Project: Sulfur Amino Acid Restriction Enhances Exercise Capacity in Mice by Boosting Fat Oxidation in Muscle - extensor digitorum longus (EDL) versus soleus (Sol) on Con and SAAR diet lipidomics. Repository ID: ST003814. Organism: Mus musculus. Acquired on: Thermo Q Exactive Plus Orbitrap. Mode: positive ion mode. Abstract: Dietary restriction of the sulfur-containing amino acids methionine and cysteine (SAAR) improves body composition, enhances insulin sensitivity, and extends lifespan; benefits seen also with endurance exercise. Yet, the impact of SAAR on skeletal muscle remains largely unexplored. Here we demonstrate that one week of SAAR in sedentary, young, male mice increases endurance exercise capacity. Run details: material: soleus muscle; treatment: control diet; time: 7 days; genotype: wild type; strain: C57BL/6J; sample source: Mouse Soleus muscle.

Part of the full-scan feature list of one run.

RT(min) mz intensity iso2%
9.09 427.305 9.9e4 -
9.09 473.323 6.7e4 -
9.11 835.586 1.7e5 -
9.11 277.213 1.2e5 -
9.11 357.278 6.2e4 -
9.11 339.250 5.4e4 -
9.14 257.226 2.4e5 -
9.16 813.573 2.0e5 -
9.16 964.714 1.8e5 -
9.16 325.213 1.6e5 -
9.16 491.374 1.0e5 -
9.16 730.567 6.4e4 -
9.16 548.394 5.4e4 -
9.19 263.237 3.3e5 -
9.19 351.325 2.8e5 -
9.19 355.281 1.9e5 -
9.19 362.186 1.9e5 -
9.19 350.326 8.6e4 -
9.19 432.404 7.3e4 -
9.19 297.242 6.5e4 -
9.19 378.357 6.1e4 -
9.19 569.905 5.8e4 -
9.21 420.331 2.8e5 -
9.21 791.560 2.7e5 -
9.21 566.345 2.0e5 -
9.21 442.389 1.9e5 -
9.21 427.389 1.8e5 -
9.21 556.892 8.9e4 -
9.21 599.942 7.5e4 -
9.21 390.313 6.8e4 -
9.21 379.238 6.2e4 -
9.24 280.263 3.2e5 -
9.24 920.688 1.9e5 -
9.24 302.245 8.6e4 -
9.24 333.300 8.6e4 -
9.24 686.541 5.0e4 -
9.26 315.174 4.4e5 -
9.26 769.546 2.9e5 -
9.26 337.156 1.6e5 -
9.26 269.247 1.4e5 -
9.26 259.242 1.1e5 -
9.26 389.268 1.1e5 -
9.26 469.361 7.6e4 -
9.28 555.889 5.4e5 -
9.28 375.323 2.0e5 -
9.28 452.446 8.9e4 -
9.28 398.399 8.1e4 -
9.28 370.367 7.2e4 -
9.28 619.918 7.2e4 -
9.28 379.284 7.0e4 -
9.28 337.274 7.0e4 -
9.28 784.750 6.8e4 -
9.28 377.266 5.7e4 -
9.31 747.533 3.2e5 -
9.31 876.661 2.4e5 -
9.31 299.200 2.1e5 -
9.31 291.081 6.3e4 -
9.33 300.289 1.6e5 -
9.33 457.349 1.2e5 -
9.33 758.713 5.4e4 -
9.36 482.324 6.0e5 -
9.36 816.718 4.1e5 -
9.36 725.520 4.1e5 -
9.36 762.671 3.4e5 12
9.36 804.718 3.3e5 -
9.36 790.703 2.4e5 -
9.36 405.333 1.5e5 -
9.36 775.667 1.3e5 -
9.36 425.287 1.3e5 -
9.36 673.587 8.5e4 -
9.36 295.263 7.1e4 -
9.36 642.515 6.6e4 -
9.36 435.367 6.2e4 -
9.36 834.729 6.0e4 -
9.38 496.472 1.1e5 -
9.38 311.255 7.0e4 -
9.38 550.386 6.5e4 -
9.38 468.441 5.2e4 -
9.38 490.228 5.1e4 -
9.41 703.507 4.2e5 -
9.41 423.383 3.5e5 -
9.41 832.635 2.8e5 11
9.41 369.347 2.2e5 -
9.41 510.488 1.7e5 -
9.41 403.305 1.5e5 -
9.41 253.252 1.4e5 -
9.41 440.409 9.6e4 -
9.41 524.504 6.2e4 -
9.43 518.369 1.8e5 -
9.43 335.221 1.7e5 -
9.43 277.213 1.1e5 -
9.43 720.467 9.9e4 -
9.43 608.355 5.9e4 -
9.43 465.275 5.2e4 -
9.46 357.203 9.0e4 -
9.46 598.489 8.6e4 -
9.48 408.368 5.7e5 -
9.48 681.494 4.9e5 -
9.48 283.205 1.7e5 -
9.48 323.198 1.6e5 -
9.48 870.549 8.0e4 -
9.48 307.203 6.7e4 -
9.48 679.418 6.4e4 -
9.48 331.164 5.2e4 -
9.51 788.609 3.5e5 -
9.51 287.200 2.4e5 -
9.51 674.462 2.4e5 -
9.51 413.323 1.4e5 -
9.51 637.305 1.3e5 -
9.51 654.332 1.2e5 -
9.51 347.258 8.4e4 -
9.51 386.305 7.6e4 -
9.51 652.499 6.1e4 -
9.51 478.446 5.5e4 -
9.53 659.481 4.7e5 -
9.53 391.341 2.7e5 -
9.53 417.336 1.0e5 -
9.53 278.245 8.9e4 -
9.53 315.252 8.6e4 -
9.53 325.156 6.2e4 -
9.53 457.328 5.8e4 -
9.55 335.198 2.1e5 -
9.55 267.210 1.5e5 -
9.55 345.180 1.2e5 -
9.55 490.389 1.2e5 -
9.55 354.336 1.1e5 -
9.55 336.326 1.1e5 -
9.55 838.124 6.3e4 -
9.55 376.318 5.8e4 -
9.55 688.983 5.3e4 -
9.55 269.190 5.2e4 -
9.58 446.347 4.7e5 -
9.58 326.305 7.6e4 -
9.58 333.278 6.4e4 -
9.60 637.468 4.6e5 -
9.60 744.583 3.6e5 -
9.60 554.463 1.1e5 -
9.60 317.247 1.1e5 -
9.60 442.228 9.5e4 -
9.60 553.894 9.2e4 -
9.60 593.906 7.3e4 -
9.63 372.347 3.5e5 -
9.63 498.451 7.6e4 -
9.63 608.473 6.7e4 -
9.63 481.425 6.1e4 -
9.63 335.294 5.7e4 -
9.65 353.341 2.1e5 -
9.65 538.387 1.2e5 -
9.65 291.268 1.2e5 -
9.65 667.634 7.2e4 -
9.65 394.329 5.9e4 -
9.67 615.455 4.6e5 -
9.67 411.310 1.6e5 -
9.67 458.384 9.0e4 -
9.67 772.728 7.3e4 -
9.67 435.419 5.0e4 -
9.70 445.119 6.1e5 19
9.70 700.557 3.7e5 -
9.70 456.404 3.6e5 -
9.70 494.173 3.6e5 17
9.70 337.213 2.6e5 -
9.70 255.210 2.0e5 -
9.70 369.297 1.7e5 -
9.70 364.341 1.5e5 -
9.70 269.226 1.2e5 -
9.70 477.146 8.4e4 -
9.70 281.190 6.5e4 -
9.70 318.242 5.8e4 -
9.70 392.373 5.3e4 -
9.72 687.603 3.3e5 -
9.72 347.315 2.1e5 -
9.72 497.467 2.0e5 -
9.72 270.279 1.2e5 -
9.72 510.436 1.2e5 -
9.72 327.135 8.9e4 -
9.72 359.195 6.8e4 -
9.72 519.449 6.3e4 -
9.72 446.420 5.2e4 -
9.75 593.442 4.0e5 -
9.75 710.272 2.3e5 35
9.75 464.373 9.1e4 -
9.75 429.088 5.1e4 -
9.77 313.273 6.1e5 -
9.77 353.266 5.9e5 -
9.77 371.101 5.3e5 16
9.77 679.634 3.2e5 -
9.77 656.225 2.9e5 29
9.77 331.284 2.4e5 -
9.77 321.239 2.3e5 -
9.77 355.069 1.2e5 -
9.77 633.149 9.2e4 -
9.77 611.168 9.1e4 -
9.77 684.257 9.0e4 -
9.77 688.212 8.3e4 -
9.77 669.221 8.0e4 -
9.77 693.221 6.8e4 -
9.77 573.499 6.2e4 -
9.77 593.157 5.3e4 -
9.79 259.242 3.5e5 -
9.79 426.321 1.9e5 -
9.79 686.627 1.1e5 -
9.79 431.276 1.1e5 -
9.79 409.294 6.8e4 -
9.79 251.046 6.6e4 -
9.82 571.429 3.7e5 -
9.82 304.260 3.5e5 -
9.82 656.530 3.5e5 -
9.82 466.329 1.1e5 -
9.84 273.221 3.9e5 -
9.84 721.584 2.0e5 -
9.84 798.707 1.8e5 -
9.84 482.420 1.7e5 -
9.84 413.266 1.4e5 -
9.84 757.655 9.9e4 -
9.84 291.195 9.9e4 -
9.87 320.258 3.0e5 -
9.87 786.707 2.8e5 -
9.87 772.692 1.6e5 -
9.87 744.661 1.4e5 -
9.87 466.410 1.0e5 -
9.87 540.124 8.3e4 -
9.87 370.331 5.9e4 -
9.89 368.424 3.9e5 -
9.89 549.416 3.3e5 -
9.89 685.624 2.2e5 -
9.91 616.441 6.1e4 -
9.94 612.503 3.5e5 -
9.94 271.205 3.0e5 -
9.94 381.372 1.1e5 -
9.94 325.270 1.0e5 -
9.94 303.289 9.2e4 -
9.94 251.236 6.3e4 -
9.96 527.402 3.3e5 -
9.98 325.213 5.6e5 -
9.98 840.775 4.8e5 14
9.98 826.759 4.6e5 -
9.98 770.733 3.5e5 -
9.98 740.722 2.5e5 -
9.98 814.759 2.3e5 -
9.98 812.743 1.9e5 -
9.98 681.078 1.6e5 -
9.98 719.604 1.3e5 -
9.98 381.383 1.2e5 -
9.98 767.733 1.0e5 -
9.98 868.806 1.0e5 -
9.98 810.801 9.8e4 -
9.98 796.749 9.1e4 -
9.98 361.309 8.8e4 -
9.98 432.280 7.7e4 -
9.98 360.323 7.6e4 -
9.98 645.603 6.6e4 -
9.98 453.224 5.9e4 -
9.98 414.269 5.8e4 -
9.98 347.195 5.7e4 -
10.01 663.639 5.1e5 -
10.01 645.628 3.1e5 -
10.01 854.790 1.8e5 -
10.01 682.219 1.7e5 -
10.01 257.226 1.2e5 -
10.01 365.341 1.1e5 -
10.01 484.435 1.0e5 -
10.01 379.281 7.8e4 -
10.01 363.325 6.8e4 -
10.01 732.546 6.6e4 -
10.01 910.890 5.3e4 -
10.03 647.568 3.3e5 -
10.03 712.690 1.1e5 -
10.03 357.299 1.0e5 -
10.05 326.304 3.2e5 -
10.05 355.299 1.3e5 -
10.05 422.383 9.7e4 -
10.05 827.696 5.8e4 -
10.05 520.332 5.0e4 -
10.08 568.477 3.6e5 -
10.08 992.744 2.4e5 -
10.08 505.389 2.2e5 -
10.08 349.309 8.8e4 -
10.08 701.404 8.8e4 -
10.10 811.701 5.0e5 -
10.10 701.031 4.4e5 20
10.10 834.729 3.5e5 26
10.10 703.217 2.2e5 -
10.10 828.717 1.6e5 -
10.10 319.262 1.2e5 -
10.10 664.643 1.1e5 -
10.10 349.236 1.1e5 -
10.10 776.685 9.5e4 -
10.10 805.603 9.4e4 -
10.10 463.413 8.5e4 -
10.10 898.579 8.2e4 -
10.10 767.606 7.9e4 -
10.10 667.582 6.1e4 -
10.12 832.712 5.0e5 -
10.12 816.717 3.4e5 -
10.12 787.701 2.2e5 -
10.12 888.774 2.0e5 -
10.12 709.602 1.3e5 -
10.12 584.472 1.3e5 -
10.12 283.205 1.0e5 -
10.12 339.288 8.3e4 -
10.12 930.858 7.6e4 -
10.12 724.220 5.7e4 -
10.15 701.023 3.4e5 26
10.15 874.759 3.2e5 -
10.15 702.204 3.0e5 -
10.15 404.294 1.6e5 -
10.15 310.154 1.5e5 -
10.15 483.376 1.3e5 -
10.15 533.279 1.1e5 -
10.15 308.294 1.0e5 -
10.15 831.773 9.0e4 -
10.15 902.790 8.9e4 -
10.15 291.267 8.5e4 -
10.15 334.185 7.2e4 -
10.15 813.681 6.2e4 -
10.15 528.410 6.1e4 -
10.17 948.718 5.2e5 17
10.17 393.372 2.4e5 -
10.17 552.401 2.1e5 -
10.17 702.023 1.6e5 -
10.17 838.701 1.2e5 -
10.17 799.665 1.1e5 -
10.17 385.294 9.2e4 -
10.17 407.276 8.6e4 -
10.17 319.284 7.4e4 -
10.17 405.297 7.2e4 -
10.17 813.709 5.7e4 -
10.19 817.721 2.0e5 -
10.19 431.383 8.9e4 -
10.19 337.309 7.2e4 -
10.19 786.681 6.4e4 -
10.19 645.628 6.1e4 -
10.19 297.278 6.0e4 -
10.22 702.220 1.5e5 -
10.22 408.307 1.4e5 -
10.22 373.309 1.1e5 -
10.22 889.778 7.5e4 -
10.22 473.430 6.5e4 -
10.22 343.320 6.5e4 -
10.22 836.541 6.3e4 -
10.22 674.504 6.2e4 -
10.22 844.730 5.4e4 -
10.22 602.353 5.3e4 -
10.24 524.451 3.2e5 -
10.24 442.425 2.6e5 -
10.24 880.191 2.3e5 -
10.24 388.378 1.9e5 -
10.24 485.430 1.3e5 -
10.24 461.363 1.1e5 -
10.24 367.356 8.4e4 -
10.24 431.242 8.2e4 -
10.24 402.320 7.9e4 -
10.24 307.299 7.9e4 -
10.24 361.330 6.1e4 -
10.24 276.240 5.7e4 -
10.24 429.088 5.6e4 -
10.26 904.692 6.0e5 18
10.26 270.278 1.0e5 -
10.26 560.385 8.6e4 -
10.26 502.337 7.1e4 -
10.26 532.353 6.4e4 -
10.26 323.294 5.6e4 -
10.26 593.441 5.6e4 -
10.26 446.310 5.5e4 -
10.26 367.281 5.1e4 -
10.29 459.265 3.0e5 -
10.29 679.634 2.9e5 -
10.29 412.414 2.5e5 -
10.29 546.370 1.9e5 -
10.29 417.369 1.4e5 -
10.29 482.492 8.5e4 -
10.29 440.445 8.0e4 -
10.29 494.492 7.1e4 -
10.29 407.387 5.7e4 -
10.29 468.477 5.2e4 -
10.31 275.236 2.5e5 -
10.31 332.294 1.4e5 -
10.31 737.578 7.9e4 -
10.31 615.454 5.0e4 -
10.34 328.320 1.9e5 -
10.34 482.456 1.2e5 -
10.34 447.380 1.0e5 -
10.36 365.222 5.1e5 -
10.36 786.707 4.1e5 -
10.36 364.214 2.4e5 -
10.36 465.429 2.4e5 -
10.36 772.691 2.2e5 -
10.36 715.597 1.9e5 -
10.36 744.660 1.3e5 -
10.36 757.655 9.1e4 -
10.36 538.519 7.1e4 -
10.36 732.546 6.1e4 -
10.38 721.584 2.0e5 -
10.38 798.707 1.9e5 -
10.38 552.534 1.4e5 -
10.38 418.309 1.3e5 -
10.41 411.310 4.1e5 -
10.41 480.425 2.5e5 -
10.41 695.666 8.9e4 -
10.41 382.309 5.6e4 -
